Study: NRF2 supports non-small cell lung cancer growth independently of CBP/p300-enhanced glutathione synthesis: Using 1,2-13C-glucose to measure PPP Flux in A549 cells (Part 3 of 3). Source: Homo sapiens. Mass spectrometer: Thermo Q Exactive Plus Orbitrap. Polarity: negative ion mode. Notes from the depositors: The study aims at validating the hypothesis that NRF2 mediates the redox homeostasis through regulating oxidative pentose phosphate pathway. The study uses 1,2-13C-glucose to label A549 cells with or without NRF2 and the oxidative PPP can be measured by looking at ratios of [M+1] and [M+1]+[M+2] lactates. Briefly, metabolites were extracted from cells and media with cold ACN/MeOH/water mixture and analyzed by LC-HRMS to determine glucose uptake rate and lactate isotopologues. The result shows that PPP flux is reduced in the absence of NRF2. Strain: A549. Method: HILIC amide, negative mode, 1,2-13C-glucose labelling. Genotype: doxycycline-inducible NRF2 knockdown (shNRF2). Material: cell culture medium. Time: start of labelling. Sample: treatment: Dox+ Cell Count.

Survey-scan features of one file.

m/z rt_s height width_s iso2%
141.070 217 2.3e5 10 -
117.054 217 1.3e5 25 -
179.539 217 9.5e4 6 -
209.004 217 9.1e4 6 -
286.912 218 1.7e5 6 -
155.070 218 1.0e5 5 -
315.928 218 9.0e4 5 -
346.551 218 7.6e4 14 -
213.149 218 1.2e5 29 -
122.023 218 7.6e4 6 -
124.000 218 6.6e5 23 -
119.946 218 1.7e5 14 -
391.908 218 1.2e5 5 -
130.956 218 1.0e5 10 -
300.009 218 9.8e4 13 -
111.019 219 1.2e5 45 -
434.052 219 9.1e4 5 -
294.982 219 7.4e4 33 -
140.961 219 2.1e5 5 -
61.971 219 1.8e5 5 -
159.029 219 1.6e5 11 -
216.897 219 7.6e4 5 -
292.891 219 7.0e4 7 -
141.019 220 4.8e5 1 -
141.010 220 2.0e5 3 -
292.946 220 1.6e5 16 -
456.995 220 1.1e5 27 -
209.934 220 8.1e4 5 -
339.327 220 7.2e4 8 -
299.006 220 9.1e5 44 -
141.023 220 9.4e4 18 -
415.577 220 7.9e4 3 -
202.029 220 7.2e4 4 -
117.927 220 8.1e5 15 -
446.099 220 8.1e4 8 -
363.558 220 7.9e4 5 -
114.933 221 4.1e5 48 -
141.010 221 2.1e5 4 -
148.969 221 1.7e5 15 -
60.019 221 2.6e5 1 -
254.961 221 9.5e4 16 -
355.566 221 7.7e4 3 -
125.899 221 1.7e5 4 -
141.055 221 7.0e4 11 -
284.056 221 1.6e5 5 -
95.979 221 8.0e4 17 -
165.021 222 8.4e4 1 -
122.023 222 7.0e4 5 -
140.963 222 1.5e5 2 -
103.955 222 8.5e4 2 -
219.007 222 2.0e5 60 -
249.100 222 1.8e5 13 -
415.075 222 1.6e5 3 -
363.057 222 1.1e5 4 -
448.078 222 1.1e5 5 -
217.105 222 7.7e4 4 -
118.029 223 2.7e5 73 -
101.980 223 9.4e4 13 -
217.011 223 1.5e5 3 -
159.065 223 2.0e5 20 -
173.045 224 8.5e5 5 -
141.010 224 2.2e5 3 -
387.026 224 1.2e5 13 -
281.983 224 7.9e4 8 -
102.055 224 7.0e4 8 -
252.978 224 6.9e4 3 -
117.927 224 8.5e5 22 -
188.056 224 4.6e5 3 -
125.899 224 2.2e5 3 -
355.065 224 1.3e5 11 -
418.057 224 1.2e5 10 -
295.264 224 8.8e4 4 -
223.019 224 5.8e5 39 -
60.001 225 1.7e5 4 -
216.899 225 7.7e4 10 -
140.962 225 2.4e5 9 -
174.961 225 8.5e4 5 -
365.061 225 6.9e4 4 -
146.907 225 2.2e5 7 -
248.846 225 1.8e5 5 -
401.078 225 1.3e5 2 -
187.060 225 1.3e5 7 -
234.976 225 8.0e4 18 -
147.962 226 9.2e4 6 -
117.018 226 1.3e6 3 -
60.018 226 9.4e4 2 -
249.103 226 1.2e5 3 -
60.031 226 1.2e5 2 -
364.727 226 9.0e4 4 -
233.978 226 8.9e4 3 -
301.035 226 7.6e4 12 -
305.023 227 2.5e5 18 -
152.985 227 8.8e4 4 -
217.108 227 7.2e4 3 -
116.933 227 2.9e5 13 -
141.010 227 2.1e5 8 -
141.068 227 1.6e5 1 -
463.012 227 1.2e5 10 -
420.073 227 2.4e5 11 -
125.899 227 2.1e5 5 -
127.896 227 1.1e5 12 -
114.935 228 5.5e5 30 -
299.056 228 3.3e5 4 -
381.009 228 2.5e5 22 -
141.069 228 2.2e5 3 -
62.003 228 1.9e5 4 -
121.039 228 7.9e4 5 -
61.032 228 6.9e4 4 -
118.021 228 1.5e6 1 -
145.049 228 9.9e5 7 -
123.901 228 6.5e5 20 -
214.987 228 8.4e4 2 -
201.996 229 2.7e5 2 -
199.022 229 8.0e4 3 -
223.038 229 7.1e5 5 -
135.970 229 5.4e5 43 -
421.076 229 7.6e4 6 -
115.002 230 2.8e5 33 -
130.991 230 1.9e5 7 -
216.944 230 1.3e5 3 -
146.053 230 8.6e4 9 -
141.024 230 7.3e4 6 -
99.007 230 8.9e5 3 -
278.000 230 7.3e5 18 -
154.993 230 1.4e5 4 -
290.984 230 1.1e5 2 -
363.096 230 1.1e5 2 -
348.042 230 2.4e5 5 -
248.846 230 1.6e5 5 -
462.108 230 7.6e4 3 -
99.924 230 1.2e5 34 -
321.064 230 9.6e4 9 -
126.055 230 8.7e4 22 -
284.920 230 7.1e4 4 -
187.024 231 1.2e5 3 -
189.076 231 7.7e4 3 -
484.142 231 1.4e5 2 -
87.044 231 1.3e5 7 -
127.050 231 1.1e5 5 -
136.891 231 1.1e5 3 -
145.061 231 8.4e4 2 -
189.040 231 8.3e4 4 -
166.014 231 6.9e4 7 -
433.205 231 1.4e6 2 -
316.024 231 1.0e6 2 -
154.098 231 7.9e5 2 -
198.088 231 7.4e5 2 -
217.096 231 7.2e5 2 -
131.034 231 6.8e5 3 -
455.187 231 6.4e5 2 -
172.108 231 5.3e5 2 -
161.045 231 3.5e5 6 -
374.088 231 3.5e5 3 -
208.028 231 2.7e5 3 -
402.100 231 1.9e5 2 -
456.091 231 1.6e5 3 -
328.071 231 1.3e5 4 -
87.055 231 1.2e5 2 -
122.023 231 8.9e4 1 -
502.153 231 8.0e4 2 -
102.018 231 7.5e4 4 -
301.076 231 1.6e6 3 -
298.102 231 1.1e6 3 -
390.064 231 7.1e5 2 9
134.894 231 3.2e5 4 -
432.111 231 2.4e5 2 -
238.080 231 1.3e5 3 -
537.190 231 1.2e5 2 -
175.060 231 1.2e5 5 -
241.050 231 1.1e5 6 -
112.039 231 1.1e5 24 -
144.066 231 1.1e5 3 -
66.008 231 9.4e4 32 -
248.956 231 9.3e4 29 -
214.083 231 8.8e4 2 -
141.091 231 7.6e4 9 -
252.076 231 7.4e4 1 -
142.019 232 1.3e6 22 -
425.123 232 2.8e5 4 -
380.105 232 1.9e5 3 -
327.086 232 1.8e5 4 -
143.914 232 1.5e5 5 -
266.046 232 8.8e4 7 -
469.160 232 8.4e4 5 -
161.913 232 7.4e4 11 -
433.068 232 1.3e6 5 -
310.036 232 1.1e6 25 -
380.159 232 6.5e5 2 -
330.032 232 5.5e5 5 -
88.039 232 4.5e5 4 -
398.124 232 4.2e5 3 -
302.055 232 1.9e5 5 -
355.081 232 8.6e4 3 -
185.045 232 7.1e4 4 -
369.097 232 1.6e5 4 -
354.086 232 1.0e5 6 -
203.055 232 8.9e4 6 -
122.023 232 7.2e4 2 -
103.002 232 5.8e5 13 -
435.084 232 2.0e5 6 -
247.990 232 1.8e5 17 -
96.968 232 1.6e5 18 -
355.978 232 1.1e5 17 -
208.032 232 1.0e5 5 -
303.013 232 1.0e5 1 -
199.987 232 7.5e4 6 -
141.070 233 2.0e5 3 -
60.031 233 1.7e5 3 -
249.100 233 1.7e5 14 -
156.943 233 9.3e4 9 -
198.990 233 9.0e4 18 -
217.038 233 9.4e4 8 -
402.086 233 7.9e4 5 -
140.963 234 1.9e5 6 -
448.087 234 2.7e5 8 -
125.899 234 1.8e5 1 -
248.990 234 1.0e5 5 -
112.014 234 7.2e4 8 -
209.934 234 7.1e4 7 -
155.946 235 8.8e4 5 -
137.026 235 8.1e4 3 -
116.933 235 2.4e5 3 -
130.956 235 7.2e4 6 -
138.970 235 3.5e5 2 -
141.070 235 1.9e5 2 -
174.040 235 7.3e4 4 -
447.083 235 1.0e6 12 -
141.010 235 2.1e5 10 -
217.011 235 1.6e5 4 -
201.042 235 1.1e5 2 -
141.023 235 1.1e5 5 -
165.021 235 7.7e4 16 -
346.260 235 7.2e4 18 -
449.089 235 7.0e4 6 -
195.905 236 4.9e5 16 -
125.899 236 2.0e5 2 -
456.995 236 1.1e5 3 -
130.050 236 1.0e5 8 -
366.548 236 8.5e4 4 -
449.063 236 7.7e4 8 -
125.899 237 2.2e5 1 -
416.065 237 6.9e4 5 -
232.924 238 3.6e5 20 -
116.933 238 2.5e5 2 -
141.010 238 2.1e5 13 -
141.070 238 1.9e5 9 -
140.985 238 1.8e5 14 -
391.908 238 9.0e4 13 -
327.063 238 8.9e5 9 -
333.562 238 1.3e5 9 -
174.961 238 8.1e4 20 -
160.024 238 7.6e4 5 -
118.926 238 2.4e5 4 -
196.902 238 1.4e5 12 -
357.061 238 7.1e4 7 -
121.029 239 6.0e5 2 -
116.971 239 1.2e5 7 -
355.065 239 7.4e4 13 -
169.877 239 3.2e5 12 -
365.055 239 1.6e5 6 -
339.904 239 1.4e5 27 -
96.975 239 6.3e5 15 -
121.040 239 1.3e5 13 -
148.969 239 9.9e4 9 -
425.070 239 9.4e4 6 -
156.997 240 5.1e5 28 -
116.933 240 2.8e5 1 -
125.899 240 2.2e5 4 -
140.961 240 1.7e5 4 -
428.063 240 7.4e4 3 -
117.018 240 4.6e5 5 -
98.971 240 3.5e5 10 -
119.946 240 1.3e5 14 -
237.950 240 1.1e5 12 -
292.891 240 7.6e4 11 -
174.954 240 3.5e5 21 -
173.003 240 1.6e5 8 -
417.575 240 1.3e5 6 -
233.978 240 8.2e4 16 -
141.023 241 8.5e4 5 -
118.926 241 2.2e5 2 -
387.026 241 1.3e5 15 -
277.713 241 1.0e5 2 -
122.023 241 8.3e4 3 -
74.023 242 1.4e5 5 -
140.963 242 1.1e5 3 -
248.850 242 9.9e4 2 -
211.170 242 9.3e4 14 -
273.883 242 1.3e5 13 -
146.045 242 1.1e5 4 -
217.106 242 7.0e4 14 -
381.009 242 2.6e5 14 -
118.926 242 2.4e5 3 -
192.911 242 1.8e5 15 -
283.228 242 7.6e4 13 -
350.860 242 9.0e4 14 -
200.022 242 8.3e4 18 -
154.994 242 8.2e4 6 -
137.026 242 8.0e4 7 -
254.961 242 7.7e4 14 -
274.979 242 7.3e4 8 -
272.883 243 5.5e5 16 -
342.567 243 4.7e5 5 -
315.928 243 9.2e4 7 -
373.083 243 8.1e4 21 -
314.930 243 2.1e5 15 -
420.092 243 1.8e5 13 -
154.946 243 6.5e5 21 -
173.957 243 4.8e5 22 -
292.946 243 1.5e5 21 -
463.012 243 1.5e5 13 -
151.062 243 1.4e5 6 -
209.040 243 8.7e4 9 -
286.912 243 1.2e5 13 -
305.023 244 2.2e5 15 -
545.015 244 7.4e4 13 -
60.019 244 2.3e5 1 -
112.954 244 2.1e5 32 -
140.962 244 1.7e5 10 -
274.880 244 8.3e4 9 -
352.057 244 8.0e4 6 -
232.979 245 7.0e5 23 -
146.907 245 1.7e5 18 -
141.010 245 1.7e5 8 -
310.902 245 1.1e5 14 -
424.090 245 7.2e4 7 -
313.931 245 5.8e5 16 -
248.846 245 1.5e5 10 -
233.924 245 8.0e4 29 -
257.015 245 1.4e5 22 -
196.903 245 8.9e4 5 -
118.926 246 2.1e5 3 -
367.541 246 7.8e4 4 -
237.030 246 2.5e5 7 -
402.578 246 1.6e5 7 -
249.103 246 1.3e5 3 -
122.024 246 7.2e4 7 -
141.070 246 1.5e5 3 -
147.962 246 8.1e4 5 -
125.899 246 2.4e5 9 -
367.040 246 1.6e5 5 -
423.589 246 1.2e5 4 -
101.980 247 9.9e4 7 -
196.994 247 1.0e6 39 -
116.933 248 3.4e5 12 -
217.011 248 1.5e5 3 -
396.983 248 1.3e5 6 -
237.364 248 1.3e5 3 -
117.018 248 3.7e5 7 -
145.061 248 2.6e5 5 -
238.994 248 1.6e5 3 -
375.026 248 1.4e5 2 -
118.050 248 1.3e5 10 -
60.031 248 1.5e5 4 -
139.974 248 1.0e5 3 -
222.366 248 7.7e4 5 -
143.990 248 2.6e5 20 -
159.964 248 1.3e5 3 -
127.050 248 1.1e5 6 -
169.072 248 1.0e5 6 -
164.937 248 8.3e4 3 -
162.939 249 8.7e5 3 -
142.974 249 5.5e5 3 -
314.980 249 4.4e5 3 -
154.993 249 1.4e5 1 -
375.528 249 9.4e4 3 -
254.968 249 8.7e4 3 -
171.957 249 8.2e4 19 -
412.957 249 8.0e4 5 -
197.993 249 1.2e5 22 -
221.030 249 1.6e5 23 -
366.002 249 1.5e5 3 -
217.011 249 1.5e5 1 -
152.046 249 8.0e4 8 -
121.040 249 1.3e5 2 -
99.007 249 7.6e4 8 -
190.883 249 7.4e4 19 -
350.028 250 9.8e4 4 -
119.024 250 6.9e4 19 -
123.901 250 6.7e5 14 -
327.856 250 1.3e5 4 -
119.528 250 9.4e4 6 -
320.997 250 9.3e4 7 -
403.000 250 7.2e4 5 -
179.055 251 1.5e6 2 -
410.049 251 1.2e5 5 -
185.081 251 6.9e4 9 -
215.032 251 4.2e5 2 -
242.051 251 3.3e5 2 -
217.029 251 1.4e5 3 -
104.034 251 1.4e5 5 -
216.992 251 9.2e4 6 -
125.899 251 2.3e5 5 -
131.045 251 1.7e5 5 -
141.523 252 2.5e5 5 -
222.061 252 1.1e5 2 -
164.020 252 1.6e5 4 -
141.070 252 1.5e5 4 -
354.086 252 1.1e5 3 -
327.086 252 8.8e4 3 -
